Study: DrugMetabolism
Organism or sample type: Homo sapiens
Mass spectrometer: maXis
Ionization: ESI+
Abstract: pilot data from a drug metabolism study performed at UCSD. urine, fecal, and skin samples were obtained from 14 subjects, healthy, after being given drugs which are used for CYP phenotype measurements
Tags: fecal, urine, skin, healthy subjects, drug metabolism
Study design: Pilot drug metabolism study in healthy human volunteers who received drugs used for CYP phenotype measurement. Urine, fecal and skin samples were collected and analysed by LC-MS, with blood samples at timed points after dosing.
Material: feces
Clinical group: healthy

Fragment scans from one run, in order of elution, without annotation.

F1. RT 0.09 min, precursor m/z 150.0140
104.002 53
122.018 34
128.012 29
132.007 19
150.014 100

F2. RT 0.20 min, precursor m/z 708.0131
89.103 100
261.008 4
282.982 4
322.171 4
519.997 4
563.265 5
601.969 4
602.023 12
614.902 4
632.935 5
645.015 6
690.010 4
705.967 8
708.007 17

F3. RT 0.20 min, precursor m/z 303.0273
190.989 22
201.977 18
202.968 17
218.982 92
219.978 26
220.981 36
233.012 12
241.996 11
258.928 12
260.976 12
261.007 100
262.015 20
263.001 43
301.150 10

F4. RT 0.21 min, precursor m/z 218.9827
84.075 14
88.036 10
90.973 11
99.052 8
130.085 7
131.089 8
174.081 9
175.092 8
176.004 9
177.082 10
182.952 7
191.051 10
216.032 8
218.983 100

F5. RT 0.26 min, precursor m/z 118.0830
100.071 19
101.055 51
102.060 2
114.021 2
118.083 100

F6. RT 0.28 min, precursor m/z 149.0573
84.025 7
84.041 30
85.040 6
102.049 31
105.007 7
105.027 29
122.030 7
124.997 6
128.020 11
130.049 64
131.050 21
134.969 8
149.060 100

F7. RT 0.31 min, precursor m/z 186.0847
103.038 7
131.089 11
144.075 5
158.091 9
160.972 6
161.973 8
163.095 8
172.975 7
186.085 100

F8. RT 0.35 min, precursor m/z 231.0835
128.096 3
131.128 5
158.968 7
170.116 6
184.108 8
210.097 3
216.055 6
221.998 5
231.082 100

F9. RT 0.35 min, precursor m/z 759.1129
121.058 12
139.095 16
211.934 4
247.223 4
264.098 4
318.088 5
419.159 5
438.999 4
494.017 4
503.524 6
622.031 100
623.021 10
624.042 14
627.937 6

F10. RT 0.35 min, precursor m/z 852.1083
226.069 10
231.082 58
233.076 13
257.095 5
284.071 13
316.115 6
511.470 8
543.084 6
543.574 7
619.157 6
644.017 100
645.016 22
669.962 7
750.180 7

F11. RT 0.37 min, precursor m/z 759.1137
121.061 13
138.088 11
622.031 100
623.034 14
636.061 3
644.005 5

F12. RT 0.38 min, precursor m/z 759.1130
93.065 5
121.062 32
138.091 32
139.095 5
311.957 3
316.934 5
337.202 4
378.120 4
458.991 3
491.997 4
540.011 5
562.972 3
622.030 100
623.034 34

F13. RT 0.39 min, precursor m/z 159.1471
74.929 1
86.055 2
86.092 14
98.952 2
106.989 2
113.018 1
113.965 1
125.001 3
135.009 2
142.120 19
143.121 1
146.965 1
153.952 2
159.147 100

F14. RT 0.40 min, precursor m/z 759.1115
93.066 4
121.064 13
138.088 35
139.091 8
309.943 4
331.951 3
393.972 3
437.382 4
475.996 4
574.510 5
621.808 4
622.027 100
623.034 27
623.099 3

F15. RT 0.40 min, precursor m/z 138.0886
121.062 100
122.069 8
123.069 5
124.987 4
138.089 16

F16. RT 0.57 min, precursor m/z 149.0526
105.010 73
105.026 42
126.996 65
131.999 100

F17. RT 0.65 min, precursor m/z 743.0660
122.043 11
330.770 10
498.851 8
516.952 13
546.863 7
577.751 9
631.810 7
636.901 8
643.952 10
644.011 100
645.011 29
709.968 7
721.930 10
740.997 9

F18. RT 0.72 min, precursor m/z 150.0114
105.028 100
122.008 61
125.959 36
126.023 52
132.000 29
150.010 80

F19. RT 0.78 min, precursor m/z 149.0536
105.028 100
113.014 47
130.001 42

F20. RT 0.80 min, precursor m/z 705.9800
337.114 7
504.914 9
549.878 7
575.881 7
581.517 6
592.731 7
594.167 6
624.363 6
643.890 7
644.010 100
644.971 7
645.028 18
672.138 7
705.970 22

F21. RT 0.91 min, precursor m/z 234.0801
84.074 51
187.145 59
191.097 31
193.938 100
195.914 51
209.945 59
222.938 33
223.032 88
234.083 90

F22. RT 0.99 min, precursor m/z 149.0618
105.035 17
149.058 100

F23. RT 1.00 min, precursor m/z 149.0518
125.522 100
130.963 50

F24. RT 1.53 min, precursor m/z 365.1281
128.065 49
217.081 45
228.972 43
243.094 45
276.904 100
303.892 34

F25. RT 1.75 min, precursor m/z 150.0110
89.055 34
105.041 47
132.002 39
146.025 30
150.014 100

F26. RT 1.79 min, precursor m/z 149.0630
106.033 37
110.063 33
129.987 23
132.006 100

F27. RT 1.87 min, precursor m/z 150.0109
103.998 12
105.024 13
120.943 8
124.971 10
132.002 16
146.027 8
150.011 100

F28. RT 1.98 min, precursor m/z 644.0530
204.086 76
220.112 52
272.008 55
290.204 100
334.105 67
372.381 62
376.396 50
386.091 52
431.416 57
459.349 69
489.010 55
508.938 69
559.138 62
599.938 55

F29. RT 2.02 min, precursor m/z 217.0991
105.030 100
113.023 51
144.081 86
174.983 23
177.959 36
183.011 36
184.017 28
190.961 54
192.998 24
215.021 58
215.260 28

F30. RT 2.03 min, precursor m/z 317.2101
106.032 7
116.009 7
149.058 100
150.058 13
151.057 7
154.118 7
172.138 8
182.088 7
216.108 5
229.768 14
257.245 7
260.096 6
281.092 9
299.095 8
